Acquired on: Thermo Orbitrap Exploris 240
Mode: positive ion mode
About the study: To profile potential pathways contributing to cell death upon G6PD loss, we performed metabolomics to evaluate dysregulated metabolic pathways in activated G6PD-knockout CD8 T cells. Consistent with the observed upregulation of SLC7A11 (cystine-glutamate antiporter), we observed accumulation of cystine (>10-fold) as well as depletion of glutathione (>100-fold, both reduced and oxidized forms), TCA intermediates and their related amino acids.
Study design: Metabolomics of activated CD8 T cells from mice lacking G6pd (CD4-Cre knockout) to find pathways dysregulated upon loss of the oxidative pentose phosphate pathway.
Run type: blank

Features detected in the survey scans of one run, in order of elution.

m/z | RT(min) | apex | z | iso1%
272.170 | 7.12 | 1.1e4 | - | -
274.212 | 7.12 | 9.9e3 | - | -
421.873 | 7.12 | 9.9e3 | - | -
392.246 | 7.14 | 8.8e4 | 1 | 18
360.249 | 7.14 | 2.6e4 | - | -
555.353 | 7.14 | 1.7e4 | - | -
386.238 | 7.14 | 1.2e4 | - | -
492.301 | 7.14 | 1.1e4 | - | -
444.851 | 7.14 | 1.1e4 | - | -
381.880 | 7.14 | 9.7e3 | - | -
416.861 | 7.14 | 9.6e3 | - | -
478.865 | 7.14 | 8.9e3 | - | -
398.851 | 7.14 | 8.0e3 | - | -
229.227 | 7.14 | 7.9e3 | - | -
150.112 | 7.17 | 6.9e4 | - | -
183.149 | 7.17 | 4.8e4 | - | -
235.180 | 7.17 | 1.6e4 | - | -
259.201 | 7.17 | 1.4e4 | - | -
277.114 | 7.17 | 1.2e4 | - | -
395.919 | 7.17 | 9.6e3 | - | -
243.936 | 7.17 | 7.1e3 | - | -
345.286 | 7.20 | 4.3e4 | - | -
184.169 | 7.20 | 3.1e4 | - | -
170.154 | 7.20 | 2.3e4 | - | -
309.215 | 7.20 | 2.3e4 | - | -
506.278 | 7.20 | 2.0e4 | - | -
144.138 | 7.20 | 1.9e4 | - | -
302.939 | 7.20 | 1.1e4 | - | -
424.924 | 7.20 | 1.0e4 | - | -
423.869 | 7.20 | 9.3e3 | - | -
335.120 | 7.20 | 8.5e3 | - | -
186.148 | 7.20 | 7.7e3 | - | -
288.149 | 7.23 | 4.8e4 | - | -
130.162 | 7.23 | 4.1e4 | - | -
158.117 | 7.23 | 3.6e4 | - | -
404.249 | 7.23 | 2.4e4 | - | -
172.181 | 7.23 | 2.3e4 | - | -
442.934 | 7.23 | 1.2e4 | - | -
202.083 | 7.23 | 7.8e3 | - | -
446.905 | 7.23 | 7.6e3 | - | -
144.174 | 7.23 | 7.5e3 | - | -
281.048 | 7.23 | 6.9e3 | - | -
130.162 | 7.26 | 4.2e4 | - | -
274.106 | 7.26 | 3.3e4 | - | -
360.223 | 7.26 | 2.6e4 | - | -
146.154 | 7.26 | 2.1e4 | - | -
448.275 | 7.26 | 1.5e4 | - | -
147.959 | 7.26 | 1.1e4 | - | -
168.149 | 7.26 | 1.0e4 | - | -
213.931 | 7.26 | 9.9e3 | - | -
478.283 | 7.26 | 7.9e3 | - | -
201.159 | 7.26 | 7.5e3 | - | -
518.317 | 7.26 | 6.8e3 | - | -
343.154 | 7.26 | 6.5e3 | - | -
445.383 | 7.26 | 6.0e3 | - | -
194.153 | 7.26 | 5.5e3 | - | -
146.118 | 7.29 | 9.3e4 | - | -
477.299 | 7.29 | 3.3e4 | 1 | 22
174.148 | 7.29 | 2.2e4 | - | -
342.212 | 7.29 | 1.5e4 | - | -
130.163 | 7.29 | 1.3e4 | - | -
160.133 | 7.29 | 1.2e4 | - | -
213.159 | 7.29 | 9.8e3 | - | -
275.090 | 7.29 | 7.9e3 | - | -
269.897 | 7.29 | 7.1e3 | - | -
562.343 | 7.29 | 7.0e3 | - | -
308.850 | 7.29 | 6.7e3 | - | -
348.937 | 7.29 | 5.7e3 | - | -
253.923 | 7.32 | 1.9e4 | - | -
319.895 | 7.32 | 1.3e4 | - | -
276.101 | 7.32 | 1.2e4 | - | -
242.878 | 7.32 | 6.9e3 | - | -
310.168 | 7.32 | 6.7e3 | - | -
246.074 | 7.35 | 4.0e4 | - | -
215.223 | 7.35 | 1.8e4 | - | -
120.102 | 7.35 | 1.7e4 | - | -
270.254 | 7.35 | 1.2e4 | - | -
628.383 | 7.35 | 1.0e4 | 2 | 69
606.370 | 7.35 | 9.7e3 | - | -
205.048 | 7.35 | 8.0e3 | - | -
189.138 | 7.35 | 6.7e3 | - | -
236.149 | 7.35 | 6.2e3 | - | -
335.869 | 7.35 | 5.9e3 | - | -
332.869 | 7.35 | 5.8e3 | - | -
672.409 | 7.38 | 1.3e4 | 2 | 69
650.396 | 7.38 | 1.3e4 | 2 | 65
436.236 | 7.38 | 8.2e3 | - | -
220.136 | 7.38 | 6.9e3 | - | -
210.196 | 7.42 | 1.1e5 | 1 | 9
716.435 | 7.42 | 1.4e4 | 2 | 73
248.070 | 7.42 | 1.4e4 | - | -
694.422 | 7.42 | 1.3e4 | 2 | 92
738.448 | 7.42 | 1.2e4 | 2 | 99
239.001 | 7.42 | 1.1e4 | - | -
248.090 | 7.42 | 1.1e4 | - | -
782.474 | 7.42 | 9.5e3 | 2 | 65
527.661 | 7.42 | 8.5e3 | 3 | 95
267.009 | 7.42 | 8.2e3 | - | -
174.112 | 7.42 | 7.6e3 | - | -
438.252 | 7.42 | 5.2e3 | - | -
760.462 | 7.45 | 1.1e4 | 2 | 79
128.956 | 7.45 | 1.0e4 | - | -
172.096 | 7.45 | 8.7e3 | - | -
804.488 | 7.45 | 7.3e3 | - | -
247.058 | 7.45 | 6.2e3 | - | -
542.336 | 7.48 | 1.1e4 | 3 | 75
202.084 | 7.48 | 7.5e3 | - | -
304.212 | 7.48 | 6.3e3 | - | -
397.916 | 7.48 | 5.2e3 | - | -
185.165 | 7.51 | 4.8e4 | - | -
300.885 | 7.51 | 1.3e4 | - | -
571.687 | 7.51 | 1.0e4 | 3 | 90
601.038 | 7.51 | 8.4e3 | - | -
226.191 | 7.51 | 7.6e3 | - | -
504.861 | 7.51 | 7.1e3 | - | -
335.119 | 7.51 | 6.2e3 | - | -
460.854 | 7.51 | 4.9e3 | - | -
316.196 | 7.54 | 1.6e4 | - | -
154.086 | 7.54 | 1.1e4 | - | -
512.985 | 7.54 | 6.4e3 | - | -
416.861 | 7.54 | 6.3e3 | - | -
280.175 | 7.54 | 5.9e3 | - | -
212.164 | 7.54 | 5.6e3 | - | -
209.153 | 7.54 | 4.3e3 | - | -
240.918 | 7.58 | 4.1e4 | - | -
239.211 | 7.58 | 2.1e4 | - | -
557.011 | 7.58 | 1.2e4 | 3 | 66
196.100 | 7.58 | 1.1e4 | - | -
176.143 | 7.58 | 9.2e3 | - | -
586.362 | 7.58 | 8.6e3 | 3 | 83
162.112 | 7.58 | 8.0e3 | - | -
338.870 | 7.58 | 4.2e3 | - | -
175.123 | 7.61 | 3.0e4 | - | -
298.186 | 7.61 | 2.6e4 | - | -
123.117 | 7.61 | 2.0e4 | - | -
223.045 | 7.61 | 8.8e3 | - | -
242.222 | 7.61 | 8.1e3 | - | -
601.373 | 7.61 | 7.4e3 | - | -
180.138 | 7.61 | 5.0e3 | - | -
426.840 | 7.61 | 5.0e3 | - | -
210.133 | 7.64 | 4.2e4 | - | -
141.138 | 7.64 | 1.3e4 | - | -
225.196 | 7.64 | 1.1e4 | - | -
324.921 | 7.64 | 7.6e3 | - | -
200.128 | 7.64 | 6.0e3 | - | -
159.149 | 7.64 | 5.9e3 | - | -
156.102 | 7.64 | 5.9e3 | - | -
478.865 | 7.64 | 5.7e3 | - | -
217.106 | 7.67 | 2.8e4 | - | -
128.950 | 7.67 | 1.3e4 | - | -
168.174 | 7.67 | 9.3e3 | - | -
322.867 | 7.67 | 5.6e3 | - | -
673.529 | 7.67 | 4.5e3 | - | -
224.164 | 7.70 | 1.3e4 | - | -
243.936 | 7.70 | 5.9e3 | - | -
292.876 | 7.73 | 1.4e4 | - | -
213.196 | 7.73 | 7.0e3 | - | -
286.937 | 7.73 | 7.0e3 | - | -
211.169 | 7.73 | 5.3e3 | - | -
161.107 | 7.77 | 2.0e4 | - | -
212.175 | 7.77 | 7.7e3 | - | -
438.843 | 7.77 | 6.4e3 | - | -
377.326 | 7.77 | 4.5e3 | - | -
308.233 | 7.80 | 1.8e4 | - | -
259.201 | 7.80 | 1.1e4 | - | -
165.112 | 7.80 | 5.2e3 | - | -
423.381 | 7.80 | 5.2e3 | - | -
192.138 | 7.83 | 6.3e4 | - | -
131.118 | 7.83 | 1.3e4 | - | -
255.206 | 7.83 | 9.1e3 | - | -
698.255 | 7.83 | 6.9e3 | - | -
315.174 | 7.83 | 6.2e3 | - | -
262.201 | 7.83 | 6.1e3 | - | -
239.175 | 7.83 | 6.0e3 | - | -
316.921 | 7.83 | 5.7e3 | - | -
386.939 | 7.83 | 4.6e3 | - | -
616.463 | 7.83 | 4.3e3 | - | -
152.143 | 7.86 | 1.4e4 | - | -
167.091 | 7.86 | 7.8e3 | - | -
158.165 | 7.86 | 7.6e3 | - | -
492.865 | 7.86 | 5.8e3 | - | -
380.277 | 7.86 | 5.4e3 | - | -
223.117 | 7.86 | 5.3e3 | - | -
130.957 | 7.86 | 5.1e3 | - | -
346.882 | 7.86 | 5.1e3 | - | -
498.400 | 7.86 | 4.3e3 | - | -
370.919 | 7.89 | 9.3e3 | - | -
308.185 | 7.89 | 4.9e3 | - | -
170.117 | 7.92 | 5.1e4 | - | -
139.123 | 7.92 | 1.7e4 | - | -
142.159 | 7.92 | 1.3e4 | - | -
128.143 | 7.92 | 8.5e3 | - | -
608.385 | 7.92 | 5.1e3 | - | -
177.138 | 7.92 | 4.7e3 | - | -
231.159 | 7.92 | 4.5e3 | - | -
202.073 | 7.95 | 8.9e3 | - | -
280.928 | 7.95 | 7.7e3 | - | -
285.217 | 7.95 | 7.0e3 | - | -
234.911 | 7.95 | 6.3e3 | - | -
551.218 | 7.95 | 6.1e3 | - | -
168.942 | 7.95 | 5.7e3 | - | -
195.129 | 7.95 | 4.9e3 | - | -
168.951 | 7.95 | 4.7e3 | - | -
238.943 | 7.95 | 4.2e3 | - | -
183.160 | 7.98 | 2.2e4 | - | -
146.154 | 7.98 | 1.5e4 | - | -
202.084 | 7.98 | 7.4e3 | - | -
179.091 | 7.98 | 5.1e3 | - | -
271.238 | 7.98 | 5.0e3 | - | -
189.073 | 8.01 | 5.8e4 | - | -
140.107 | 8.01 | 1.1e4 | - | -
147.091 | 8.01 | 7.0e3 | - | -
301.141 | 8.01 | 6.0e3 | - | -
150.112 | 8.01 | 5.8e3 | - | -
133.105 | 8.01 | 5.7e3 | - | -
235.154 | 8.01 | 5.0e3 | - | -
345.891 | 8.01 | 4.9e3 | - | -
157.133 | 8.04 | 9.5e3 | - | -
162.149 | 8.04 | 8.1e3 | - | -
186.112 | 8.04 | 6.5e3 | - | -
202.084 | 8.04 | 6.2e3 | - | -
147.959 | 8.04 | 5.9e3 | - | -
138.968 | 8.04 | 5.3e3 | - | -
758.222 | 8.04 | 5.3e3 | - | -
524.822 | 8.04 | 4.8e3 | - | -
239.089 | 8.08 | 6.0e3 | - | -
338.253 | 8.08 | 5.0e3 | - | -
854.584 | 8.08 | 4.8e3 | - | -
256.190 | 8.11 | 7.1e3 | - | -
163.123 | 8.11 | 6.2e3 | - | -
528.833 | 8.11 | 5.6e3 | - | -
500.379 | 8.11 | 5.1e3 | - | -
282.888 | 8.11 | 5.1e3 | - | -
673.529 | 8.11 | 4.9e3 | - | -
558.421 | 8.11 | 4.5e3 | - | -
146.165 | 8.14 | 7.7e4 | - | -
144.982 | 8.14 | 4.7e4 | - | -
265.918 | 8.14 | 5.6e3 | - | -
201.160 | 8.14 | 5.0e3 | - | -
125.107 | 8.17 | 1.7e4 | - | -
126.102 | 8.17 | 1.3e4 | - | -
158.149 | 8.17 | 1.1e4 | - | -
172.169 | 8.17 | 6.4e3 | - | -
332.189 | 8.17 | 6.1e3 | - | -
472.838 | 8.17 | 4.5e3 | - | -
158.158 | 8.19 | 1.3e4 | - | -
324.184 | 8.19 | 1.3e4 | - | -
462.820 | 8.19 | 6.6e3 | - | -
120.123 | 8.19 | 6.4e3 | - | -
144.065 | 8.19 | 5.6e3 | - | -
129.102 | 8.19 | 5.2e3 | - | -
357.283 | 8.19 | 5.0e3 | - | -
446.846 | 8.22 | 1.2e4 | - | -
203.222 | 8.22 | 1.1e4 | - | -
350.848 | 8.22 | 9.6e3 | - | -
372.830 | 8.22 | 8.2e3 | - | -
196.941 | 8.22 | 7.5e3 | - | -
551.218 | 8.22 | 6.0e3 | - | -
271.201 | 8.22 | 6.0e3 | - | -
147.113 | 8.22 | 5.9e3 | - | -
162.129 | 8.25 | 5.8e4 | - | -
187.225 | 8.25 | 3.2e4 | - | -
158.150 | 8.25 | 1.3e4 | - | -
158.157 | 8.25 | 1.2e4 | - | -
227.223 | 8.25 | 1.1e4 | - | -
294.173 | 8.25 | 1.0e4 | - | -
352.215 | 8.25 | 9.8e3 | - | -
179.162 | 8.25 | 6.6e3 | - | -
239.223 | 8.25 | 6.5e3 | - | -
250.201 | 8.25 | 6.4e3 | - | -
192.174 | 8.25 | 6.3e3 | - | -
516.902 | 8.25 | 6.1e3 | - | -
281.157 | 8.25 | 5.6e3 | - | -
236.922 | 8.25 | 4.9e3 | - | -
164.128 | 8.25 | 4.8e3 | - | -
249.206 | 8.25 | 4.5e3 | - | -
340.882 | 8.28 | 8.9e4 | - | -
266.865 | 8.28 | 1.9e4 | - | -
380.875 | 8.28 | 1.6e4 | - | -
396.848 | 8.28 | 9.8e3 | - | -
302.905 | 8.28 | 8.2e3 | - | -
425.287 | 8.28 | 6.7e3 | - | -
213.146 | 8.28 | 6.6e3 | - | -
190.924 | 8.28 | 6.4e3 | - | -
296.888 | 8.28 | 6.2e3 | - | -
257.233 | 8.28 | 6.2e3 | - | -
123.091 | 8.28 | 6.0e3 | - | -
230.916 | 8.28 | 5.8e3 | - | -
205.085 | 8.28 | 5.0e3 | - | -
626.233 | 8.28 | 5.0e3 | - | -
168.951 | 8.28 | 4.9e3 | - | -
716.830 | 8.28 | 4.6e3 | - | -
433.284 | 8.28 | 4.1e3 | - | -
290.884 | 8.31 | 5.4e4 | - | -
356.856 | 8.31 | 3.8e4 | - | -
424.865 | 8.31 | 2.6e4 | - | -
133.076 | 8.31 | 1.2e4 | - | -
236.933 | 8.31 | 1.2e4 | - | -
167.013 | 8.31 | 9.8e3 | - | -
125.986 | 8.31 | 9.7e3 | - | -
184.985 | 8.31 | 7.5e3 | - | -
192.167 | 8.31 | 6.3e3 | - | -
480.857 | 8.31 | 5.9e3 | - | -
372.879 | 8.31 | 5.9e3 | - | -
136.062 | 8.31 | 5.6e3 | - | -
185.983 | 8.31 | 5.2e3 | - | -
760.579 | 8.31 | 4.5e3 | - | -
220.894 | 8.34 | 8.6e3 | - | -
128.082 | 8.34 | 4.8e3 | - | -
143.118 | 8.37 | 1.3e4 | - | -
202.073 | 8.37 | 8.0e3 | - | -
202.921 | 8.40 | 8.5e4 | - | -
180.138 | 8.43 | 1.1e4 | - | -
168.951 | 8.49 | 4.9e3 | - | -
319.903 | 8.49 | 4.9e3 | - | -
364.342 | 8.49 | 4.8e3 | - | -
447.347 | 8.49 | 4.7e3 | - | -
327.856 | 8.49 | 4.3e3 | - | -
286.249 | 8.49 | 4.3e3 | - | -
681.484 | 8.49 | 4.3e3 | - | -
202.084 | 8.52 | 7.3e3 | - | -
372.347 | 8.52 | 4.8e3 | - | -
202.922 | 8.55 | 1.1e5 | - | -
249.054 | 8.55 | 4.9e3 | - | -
247.058 | 8.58 | 1.3e4 | - | -
248.070 | 8.58 | 6.7e3 | - | -
248.090 | 8.61 | 1.0e4 | - | -
276.101 | 8.61 | 5.7e3 | - | -
548.346 | 8.61 | 4.5e3 | - | -
285.228 | 8.61 | 4.2e3 | - | -
246.074 | 8.67 | 2.0e4 | - | -
496.796 | 8.67 | 5.0e3 | - | -
202.082 | 8.70 | 1.3e4 | - | -
159.970 | 8.70 | 9.3e3 | - | -
456.803 | 8.70 | 8.7e3 | - | -
263.903 | 8.70 | 7.5e3 | - | -
369.867 | 8.70 | 6.1e3 | - | -
345.906 | 8.70 | 5.9e3 | - | -
177.980 | 8.70 | 5.6e3 | - | -
205.085 | 8.70 | 4.3e3 | - | -
158.972 | 8.73 | 4.5e4 | - | -
184.045 | 8.73 | 4.4e4 | - | -
158.012 | 8.73 | 3.8e4 | - | -
175.001 | 8.73 | 3.4e4 | - | -
237.944 | 8.73 | 2.7e4 | - | -
157.974 | 8.73 | 2.7e4 | - | -
205.048 | 8.73 | 2.6e4 | - | -
180.978 | 8.73 | 2.6e4 | - | -
310.904 | 8.73 | 2.4e4 | - | -
196.918 | 8.73 | 2.2e4 | - | -
262.981 | 8.73 | 1.8e4 | - | -
158.996 | 8.73 | 1.8e4 | - | -
241.049 | 8.73 | 1.8e4 | - | -
217.038 | 8.73 | 1.7e4 | - | -
228.954 | 8.73 | 1.6e4 | - | -
175.985 | 8.73 | 1.5e4 | - | -
324.860 | 8.73 | 1.1e4 | - | -
176.996 | 8.73 | 1.1e4 | - | -
256.939 | 8.73 | 1.0e4 | - | -
398.872 | 8.73 | 1.0e4 | - | -
207.043 | 8.73 | 9.5e3 | - | -
202.994 | 8.73 | 8.6e3 | - | -
302.974 | 8.73 | 7.3e3 | - | -
218.009 | 8.73 | 7.3e3 | - | -
216.027 | 8.73 | 6.8e3 | - | -
217.012 | 8.73 | 6.2e3 | - | -
280.954 | 8.73 | 6.1e3 | - | -
216.016 | 8.73 | 5.8e3 | - | -
178.143 | 8.73 | 5.2e3 | - | -
215.059 | 8.73 | 5.0e3 | - | -
455.348 | 8.73 | 4.7e3 | - | -
298.205 | 8.73 | 4.6e3 | - | -
186.043 | 8.73 | 4.6e3 | - | -
165.051 | 8.76 | 1.0e5 | 1 | 9
198.044 | 8.76 | 5.3e4 | - | -
308.886 | 8.76 | 3.1e4 | - | -
374.858 | 8.76 | 3.1e4 | - | -
138.968 | 8.76 | 2.7e4 | - | -
157.017 | 8.76 | 2.2e4 | - | -
124.024 | 8.76 | 2.1e4 | - | -
350.897 | 8.76 | 1.9e4 | - | -
196.004 | 8.76 | 1.7e4 | - | -
182.066 | 8.76 | 1.5e4 | - | -
142.035 | 8.76 | 1.4e4 | - | -
222.005 | 8.76 | 9.9e3 | - | -
286.943 | 8.76 | 9.7e3 | - | -
247.004 | 8.76 | 9.5e3 | - | -
129.102 | 8.76 | 9.4e3 | - | -
154.907 | 8.76 | 8.5e3 | - | -
225.072 | 8.76 | 8.2e3 | - | -
176.983 | 8.76 | 8.1e3 | - | -
341.228 | 8.76 | 7.9e3 | - | -
480.821 | 8.76 | 7.2e3 | - | -
281.952 | 8.76 | 6.7e3 | - | -
270.965 | 8.76 | 6.5e3 | - | -
258.064 | 8.76 | 5.9e3 | - | -
236.945 | 8.76 | 5.6e3 | - | -
326.878 | 8.76 | 5.4e3 | - | -
218.033 | 8.76 | 4.9e3 | - | -
216.054 | 8.76 | 4.9e3 | - | -
